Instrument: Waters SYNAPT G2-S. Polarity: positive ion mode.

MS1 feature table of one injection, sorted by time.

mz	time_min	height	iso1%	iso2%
277.141	3.28	5.0e2	-	-
237.148	3.28	4.7e2	-	-
220.112	3.28	3.2e2	-	-
311.096	3.36	1.1e3	-	-
177.091	3.36	5.8e2	-	-
223.132	3.36	4.3e2	-	-
205.122	3.36	3.1e2	-	-
203.070	3.41	1.2e3	-	-
469.178	3.41	4.1e2	-	-
117.959	3.41	2.9e2	-	-
271.151	3.49	1.6e3	-	-
330.137	3.49	1.5e3	-	-
237.043	3.49	1.1e3	-	-
243.060	3.49	8.3e2	-	-
102.013	3.49	4.7e2	-	-
138.989	3.49	2.2e2	-	-
199.149	3.55	6.2e2	-	-
264.121	3.55	5.7e2	-	-
341.156	3.55	3.7e2	-	-
148.076	3.61	1.5e3	-	-
146.060	3.61	1.2e3	-	-
359.129	3.61	1.1e3	-	-
401.141	3.61	1.0e3	-	-
192.948	3.61	5.7e2	-	-
306.134	3.61	3.0e2	-	-
267.157	3.69	1.1e3	-	-
505.126	3.69	3.9e2	-	-
101.940	3.69	2.4e2	-	-
471.218	3.74	1.2e3	-	-
295.188	3.74	9.5e2	-	-
191.941	3.74	7.4e2	-	-
321.167	3.74	4.6e2	-	-
497.126	3.82	1.0e3	-	-
353.115	3.82	5.8e2	-	-
247.093	3.82	3.7e2	-	-
155.070	3.88	1.6e3	-	-
149.024	3.88	1.3e3	-	-
423.126	3.88	8.1e2	-	-
221.082	3.88	8.0e2	-	-
399.163	3.88	5.1e2	-	-
280.097	3.88	3.4e2	-	-
217.086	3.88	2.4e2	-	-
311.147	3.96	1.5e3	-	-
136.931	3.96	1.4e3	-	-
141.071	3.96	1.2e3	-	-
354.228	3.96	1.1e3	-	-
179.070	3.96	1.0e3	-	-
123.044	3.96	9.5e2	-	-
203.067	3.96	8.7e2	-	-
247.130	3.96	8.5e2	-	-
201.956	3.96	8.0e2	-	-
153.067	3.96	7.9e2	-	-
309.078	3.96	6.6e2	-	-
156.043	3.96	4.8e2	-	-
413.141	3.96	4.7e2	-	-
211.132	3.96	4.6e2	-	-
429.240	3.96	3.8e2	-	-
231.101	4.02	1.4e3	-	-
323.166	4.02	9.3e2	-	-
262.987	4.02	8.0e2	-	-
263.127	4.02	7.0e2	-	-
192.982	4.02	6.9e2	-	-
303.169	4.02	6.9e2	-	-
279.122	4.02	3.9e2	-	-
281.070	4.02	3.7e2	-	-
299.090	4.02	3.7e2	-	-
282.221	4.02	3.2e2	-	-
149.976	4.08	1.1e3	-	-
358.222	4.08	9.1e2	-	-
257.136	4.08	8.2e2	-	-
331.172	4.08	5.7e2	-	-
277.143	4.08	3.9e2	-	-
271.943	4.15	1.6e3	-	-
287.088	4.15	9.2e2	-	-
181.071	4.15	8.6e2	-	-
372.145	4.21	3.2e2	-	-
215.126	4.29	1.2e3	-	-
133.101	4.35	1.6e3	-	-
175.149	4.35	1.6e3	-	-
283.095	4.35	1.5e3	-	-
251.161	4.35	9.3e2	-	-
229.155	4.35	3.7e2	-	-
205.086	4.35	3.4e2	-	-
279.156	4.35	2.5e2	-	-
237.045	4.43	1.6e3	-	-
107.086	4.43	1.4e3	-	-
177.128	4.43	1.2e3	-	-
261.110	4.43	5.8e2	-	-
115.055	4.43	4.5e2	-	-
294.171	4.43	4.2e2	-	-
181.933	4.43	4.0e2	-	-
120.081	4.43	4.0e2	-	-
331.114	4.43	3.7e2	-	-
303.072	4.43	3.4e2	-	-
203.144	4.43	3.3e2	-	-
138.990	4.43	3.2e2	-	-
171.100	4.43	2.7e2	-	-
231.137	4.43	2.3e2	-	-
325.180	4.48	1.6e3	-	-
180.102	4.48	1.4e3	-	-
157.102	4.48	1.1e3	-	-
327.167	4.48	1.1e3	-	-
301.074	4.48	7.1e2	-	-
123.117	4.48	4.4e2	-	-
207.112	4.48	4.3e2	-	-
177.091	4.48	3.0e2	-	-
138.964	4.48	2.2e2	-	-
183.117	4.62	1.5e3	-	-
291.120	4.62	1.3e3	23	-
159.117	4.62	8.8e2	-	-
128.062	4.62	8.8e2	-	-
287.203	4.62	7.3e2	-	-
273.111	4.62	6.9e2	-	-
155.086	4.62	6.9e2	-	-
205.122	4.62	6.2e2	-	-
141.071	4.62	5.2e2	-	-
171.117	4.62	3.3e2	-	-
263.164	4.62	2.3e2	-	-
196.913	4.76	4.8e2	-	-
116.951	4.76	3.6e2	-	-
145.065	4.76	3.4e2	-	-
173.982	4.76	2.8e2	-	-
207.100	4.81	1.5e3	-	-
307.115	4.81	1.0e3	-	-
377.195	4.81	4.2e2	-	-
193.132	4.81	2.8e2	-	-
193.121	4.89	1.4e3	-	-
165.091	4.89	1.1e3	-	-
289.148	4.89	7.7e2	-	-
217.157	4.89	3.3e2	-	-
261.130	4.89	3.3e2	-	-
174.128	4.89	1.6e2	-	-
149.907	4.89	1.6e2	-	-
177.055	4.95	1.1e3	-	-
235.169	4.95	1.1e3	-	-
289.102	4.95	1.0e3	-	-
153.019	4.95	8.1e2	-	-
173.096	4.95	6.3e2	-	-
263.126	4.95	5.5e2	-	-
199.021	4.95	5.3e2	-	-
207.098	4.95	3.5e2	-	-
341.031	4.95	2.9e2	-	-
166.959	4.95	2.5e2	-	-
101.986	4.95	2.2e2	-	-
226.966	4.95	2.0e2	-	-
245.164	5.01	4.2e2	-	-
124.956	5.01	3.5e2	-	-
130.009	5.01	3.1e2	-	-
210.116	5.01	2.9e2	-	-
167.106	5.01	2.8e2	-	-
156.890	5.01	2.5e2	-	-
126.972	5.08	9.6e2	-	-
142.966	5.08	7.0e2	-	-
179.917	5.08	3.9e2	-	-
263.089	5.08	3.0e2	-	-
167.056	5.08	2.0e2	-	-
159.957	5.14	1.2e3	-	-
191.941	5.14	7.1e2	-	-
130.978	5.14	3.2e2	-	-
247.107	5.14	2.9e2	-	-
131.050	5.14	2.9e2	-	-
277.142	5.14	1.9e2	-	-
345.179	5.22	1.6e3	29	-
168.102	5.22	8.8e2	-	-
149.059	5.22	5.0e2	-	-
101.940	5.22	3.4e2	-	-
143.960	5.22	2.5e2	-	-
232.099	5.22	2.4e2	-	-
124.087	5.22	2.3e2	-	-
370.222	5.28	1.1e3	-	-
344.149	5.28	9.5e2	-	-
268.910	5.35	1.3e3	-	-
112.956	5.35	1.2e3	-	-
151.923	5.35	1.0e3	-	-
208.944	5.35	9.1e2	-	-
147.081	5.35	8.2e2	-	-
245.894	5.35	7.8e2	-	-
250.900	5.35	5.1e2	-	-
299.092	5.35	4.9e2	-	-
108.081	5.35	4.6e2	-	-
210.034	5.35	3.9e2	-	-
184.885	5.35	3.8e2	-	-
223.907	5.35	3.5e2	-	-
269.910	5.35	2.9e2	-	-
193.917	5.35	2.5e2	-	-
220.935	5.35	2.2e2	-	-
279.865	5.35	2.1e2	-	-
141.959	5.41	1.0e3	-	-
123.081	5.41	9.2e2	-	-
316.212	5.41	8.9e2	-	-
158.962	5.41	8.7e2	-	-
218.928	5.41	8.7e2	-	-
130.967	5.41	7.8e2	-	-
236.939	5.41	7.8e2	-	-
117.935	5.41	7.6e2	-	-
209.928	5.41	6.1e2	-	-
131.951	5.41	5.3e2	-	-
214.918	5.41	5.1e2	-	-
136.048	5.41	2.5e2	-	-
167.917	5.47	1.0e3	-	-
237.935	5.47	6.1e2	-	-
192.948	5.47	5.2e2	-	-
288.921	5.47	2.3e2	-	-
245.077	5.55	1.1e3	-	-
114.971	5.55	6.1e2	-	-
343.132	5.60	7.5e2	-	-
209.939	5.60	7.2e2	-	-
130.050	5.68	1.6e3	-	-
273.166	5.74	7.7e2	-	-
207.101	5.82	1.4e3	-	-
237.149	5.82	5.9e2	-	-
236.168	5.88	9.8e2	-	-
249.148	5.88	6.6e2	-	-
165.054	5.94	1.5e3	-	-
205.122	5.94	1.2e3	-	-
217.122	5.94	1.0e3	-	-
227.127	5.94	9.0e2	-	-
271.153	5.94	6.4e2	-	-
104.071	5.94	3.1e2	-	-
303.169	6.02	1.6e3	-	-
205.086	6.02	5.5e2	-	-
223.132	6.07	1.5e3	-	-
121.065	6.07	1.2e3	-	-
153.021	6.07	1.1e3	-	-
324.181	6.07	9.8e2	-	-
203.070	6.07	7.9e2	-	-
179.069	6.15	1.6e3	-	-
235.095	6.15	1.3e3	-	-
311.145	6.15	1.3e3	-	-
115.054	6.15	1.2e3	-	-
117.070	6.15	6.8e2	-	-
301.181	6.21	1.6e3	-	-
175.148	6.21	1.6e3	-	-
335.158	6.21	1.3e3	-	-
173.133	6.21	1.3e3	-	-
187.148	6.21	1.2e3	-	-
365.120	6.21	1.2e3	-	-
301.105	6.21	1.2e3	-	-
129.069	6.21	1.0e3	-	-
363.178	6.21	8.7e2	-	-
499.214	6.21	8.0e2	-	-
453.208	6.21	5.7e2	-	-
429.171	6.21	5.3e2	-	-
287.200	6.29	1.5e3	-	-
317.210	6.29	1.5e3	-	-
299.200	6.29	1.5e3	-	-
315.178	6.29	1.3e3	-	-
325.199	6.29	1.3e3	-	-
137.096	6.29	1.1e3	-	-
185.115	6.29	6.8e2	-	-
245.078	6.29	6.2e2	-	-
231.102	6.29	6.1e2	-	-
337.163	6.35	1.3e3	-	-
203.143	6.35	1.1e3	-	-
233.079	6.35	1.1e3	-	-
128.062	6.35	1.1e3	-	-
143.085	6.35	9.4e2	-	-
171.117	6.35	9.3e2	-	-
354.225	6.35	9.0e2	-	-
141.070	6.35	8.9e2	-	-
310.142	6.35	8.5e2	-	-
193.086	6.35	8.0e2	-	-
297.183	6.35	8.0e2	-	-
215.143	6.35	7.9e2	-	-
185.133	6.35	7.5e2	-	-
407.239	6.35	5.3e2	-	-
153.068	6.35	3.9e2	-	-
221.154	6.41	1.5e3	-	-
175.112	6.41	1.1e3	-	-
289.140	6.41	1.1e3	-	-
173.097	6.41	1.0e3	-	-
307.152	6.41	8.3e2	-	-
313.179	6.41	6.0e2	-	-
120.081	6.41	5.8e2	-	-
109.065	6.41	5.0e2	-	-
307.189	6.49	1.5e3	-	-
189.128	6.49	1.0e3	-	-
251.163	6.49	9.0e2	-	-
169.102	6.49	6.5e2	-	-
199.148	6.49	6.2e2	-	-
118.065	6.55	1.6e3	-	-
177.091	6.55	1.2e3	-	-
309.168	6.55	9.4e2	-	-
157.101	6.55	8.1e2	-	-
345.206	6.63	1.6e3	-	-
245.154	6.63	1.5e3	-	-
133.064	6.69	1.5e3	-	-
149.133	6.69	1.5e3	-	-
217.123	6.69	1.1e3	-	-
195.137	6.69	1.0e3	-	-
275.200	6.69	9.5e2	-	-
207.138	6.69	6.0e2	-	-
302.079	6.69	3.8e2	-	-
318.172	6.77	1.5e3	-	-
363.214	6.77	1.2e3	-	-
335.183	6.77	9.4e2	-	-
231.099	6.77	7.0e2	-	-
353.230	6.83	1.6e3	-	-
351.214	6.83	1.5e3	-	-
301.140	6.83	1.5e3	-	-
395.239	6.83	1.4e3	-	-
249.147	6.83	1.4e3	-	-
273.185	6.83	1.1e3	-	-
305.210	6.83	1.0e3	-	-
353.194	6.83	9.8e2	-	-
596.349	6.83	8.6e2	-	-
287.162	6.83	7.3e2	-	-
321.205	6.83	7.3e2	-	-
291.193	6.83	7.1e2	-	-
367.206	6.83	6.8e2	-	-
407.200	6.83	6.5e2	-	-
306.176	6.83	6.4e2	-	-
247.169	6.89	1.5e3	-	-
313.161	6.89	1.3e3	-	-
382.258	6.89	1.2e3	-	-
261.147	6.89	1.1e3	-	-
199.111	6.89	5.3e2	-	-
189.164	6.97	1.5e3	-	-
207.174	6.97	1.4e3	-	-
207.109	6.97	1.3e3	-	-
329.173	6.97	1.2e3	-	-
347.183	6.97	7.8e2	-	-
331.185	6.97	7.3e2	-	-
337.199	6.97	6.6e2	-	-
373.234	6.97	6.6e2	-	-
378.261	6.97	5.7e2	-	-
331.149	7.03	1.2e3	-	-
273.147	7.11	1.4e3	-	-
285.146	7.11	9.7e2	-	-
259.170	7.11	9.0e2	-	-
321.240	7.11	6.1e2	-	-
313.178	7.11	6.0e2	-	-
243.173	7.11	5.4e2	-	-
207.114	7.11	3.5e2	-	-
171.120	7.11	3.3e2	-	-
287.201	7.16	1.6e3	-	-
333.164	7.16	1.6e3	-	-
263.163	7.16	1.0e3	-	-
267.157	7.16	3.6e2	-	-
339.178	7.24	1.3e3	-	-
237.186	7.24	1.3e3	-	-
158.154	7.24	9.9e2	-	-
308.207	7.24	8.1e2	-	-
209.154	7.24	4.3e2	-	-
280.096	7.24	3.8e2	-	-
112.967	7.24	2.9e2	-	-
177.091	7.30	1.4e3	-	-
319.226	7.30	1.2e3	-	-
246.082	7.30	8.7e2	-	-
311.123	7.30	6.7e2	-	-
121.065	7.30	4.2e2	-	-
167.107	7.30	3.9e2	-	-
301.179	7.36	1.6e3	-	-
203.179	7.36	1.2e3	-	-
295.188	7.36	5.3e2	-	-
375.179	7.36	4.9e2	-	-
179.070	7.36	4.8e2	-	-
347.219	7.44	1.3e3	27	-
479.296	7.50	7.1e2	-	-
181.072	7.50	5.0e2	-	-
221.115	7.50	2.6e2	-	-
167.987	7.50	1.9e2	-	-
537.302	7.57	1.3e3	-	-
151.075	7.57	1.3e3	-	-
435.271	7.57	1.0e3	-	-
323.183	7.57	8.8e2	-	-
179.107	7.57	7.6e2	-	-
302.233	7.57	2.9e2	-	-
223.166	7.57	2.5e2	-	-
317.211	7.63	1.6e3	-	-
335.220	7.63	1.5e3	-	-
317.136	7.63	8.3e2	-	-
277.216	7.63	6.4e2	-	-
389.229	7.63	5.2e2	-	-
153.066	7.63	3.3e2	-	-
387.249	7.63	3.2e2	-	-
228.269	7.71	1.4e3	-	-
414.269	7.71	1.1e3	-	-
385.178	7.71	6.4e2	-	-
261.129	7.71	4.0e2	-	-
363.250	7.77	9.3e2	-	-
355.188	7.77	7.6e2	-	-
323.255	7.77	4.1e2	-	-
132.056	7.77	3.0e2	-	-
143.981	7.77	3.0e2	-	-
347.248	7.77	1.9e2	-	-
287.157	7.83	5.1e2	-	-
108.068	7.83	2.9e2	-	-
259.167	7.90	1.0e3	-	-
235.167	7.90	8.8e2	-	-
156.042	7.90	5.8e2	-	-
307.225	7.90	5.4e2	-	-
121.101	7.90	5.1e2	-	-
305.208	7.90	3.4e2	-	-
262.114	7.90	3.1e2	-	-
301.214	7.90	3.0e2	-	-
361.143	7.90	2.7e2	-	-
267.194	7.90	2.6e2	-	-
163.112	7.90	2.5e2	-	-
101.965	7.90	1.9e2	-	-
